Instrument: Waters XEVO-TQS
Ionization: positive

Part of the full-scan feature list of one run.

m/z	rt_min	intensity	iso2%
762.027	9.41	3.4e7	-
761.643	9.41	3.4e7	-
762.155	9.41	3.1e7	-
762.283	9.41	2.9e7	-
798.959	9.41	2.7e7	-
798.831	9.41	2.6e7	-
798.895	9.41	2.6e7	-
799.087	9.41	2.5e7	-
799.407	9.41	2.2e7	-
799.279	9.41	2.2e7	-
762.347	9.41	2.2e7	-
798.575	9.41	2.2e7	-
831.922	9.51	1.3e8	-
832.050	9.51	1.3e8	-
831.986	9.51	1.3e8	-
831.858	9.51	1.3e8	-
831.794	9.51	1.3e8	-
831.666	9.51	1.3e8	-
831.730	9.51	1.3e8	-
832.114	9.51	1.2e8	-
832.498	9.51	1.2e8	-
832.882	9.51	1.2e8	-
832.178	9.51	1.2e8	-
831.602	9.51	1.2e8	-
832.306	9.51	1.2e8	-
832.242	9.51	1.2e8	-
833.010	9.51	1.2e8	-
832.434	9.51	1.2e8	-
832.626	9.51	1.1e8	-
832.370	9.51	1.1e8	-
832.562	9.51	1.1e8	-
832.754	9.51	1.1e8	-
832.690	9.51	1.1e8	-
832.818	9.51	1.1e8	-
831.538	9.51	1.1e8	-
832.946	9.51	1.0e8	-
833.074	9.51	1.0e8	-
831.474	9.51	1.0e8	-
833.394	9.51	1.0e8	-
833.458	9.51	1.0e8	-
833.202	9.51	9.9e7	-
833.714	9.51	9.9e7	-
833.266	9.51	9.8e7	-
833.522	9.51	9.7e7	-
833.970	9.51	9.7e7	-
833.906	9.51	9.6e7	-
833.330	9.51	9.6e7	-
833.138	9.51	9.5e7	-
833.778	9.51	9.4e7	-
833.842	9.51	9.3e7	-
833.650	9.51	9.3e7	-
834.034	9.51	9.2e7	-
833.586	9.51	9.1e7	-
834.098	9.51	9.1e7	-
834.162	9.51	8.8e7	-
834.226	9.51	8.5e7	-
831.410	9.51	7.8e7	-
834.290	9.51	7.5e7	-
834.354	9.51	7.4e7	-
834.418	9.51	6.4e7	-
834.546	9.51	5.9e7	-
834.482	9.51	5.8e7	-
834.738	9.51	5.7e7	-
834.674	9.51	5.5e7	-
834.930	9.51	5.4e7	-
834.802	9.51	5.3e7	-
834.610	9.51	5.3e7	-
831.346	9.51	5.1e7	-
834.866	9.51	5.1e7	-
834.994	9.51	5.0e7	-
835.058	9.51	4.6e7	-
835.122	9.51	4.6e7	-
835.186	9.51	4.6e7	-
835.378	9.51	4.4e7	-
835.250	9.51	4.0e7	-
835.314	9.51	4.0e7	-
835.506	9.51	3.3e7	-
835.442	9.51	3.2e7	-
831.282	9.51	3.1e7	-
835.762	9.51	2.9e7	-
835.634	9.51	2.9e7	-
835.570	9.51	2.9e7	-
835.890	9.51	2.8e7	-
836.082	9.51	2.7e7	-
835.954	9.51	2.7e7	-
835.698	9.51	2.6e7	-
835.826	9.51	2.6e7	-
836.018	9.51	2.5e7	-
836.146	9.51	2.5e7	-
836.210	9.51	2.4e7	-
570.579	9.67	3.5e7	-
570.067	9.67	3.0e7	-
570.003	9.67	2.9e7	-
570.771	9.67	2.5e7	-
569.939	9.67	2.3e7	-
537.101	10.67	2.5e7	-
537.229	10.67	2.2e7	-
612.505	10.73	2.4e7	-
610.585	10.78	5.1e7	-
535.629	10.83	3.8e7	-
536.141	10.88	4.3e7	-
536.013	10.88	4.2e7	-
536.077	10.88	4.1e7	-
536.397	10.88	2.8e7	-
536.525	10.88	2.4e7	-
536.973	10.88	2.4e7	-
536.781	10.88	2.2e7	-
537.165	10.94	2.3e7	-
536.845	10.94	2.2e7	-
612.697	11.10	2.1e7	-
612.569	11.10	2.1e7	-
612.953	11.10	2.1e7	-
537.037	11.25	2.4e7	-
536.717	11.25	2.3e7	-
536.653	11.25	2.2e7	-
535.757	11.31	4.3e7	-
535.821	11.31	4.2e7	-
536.461	11.31	2.5e7	-
536.589	11.31	2.4e7	-
536.909	11.73	2.1e7	-
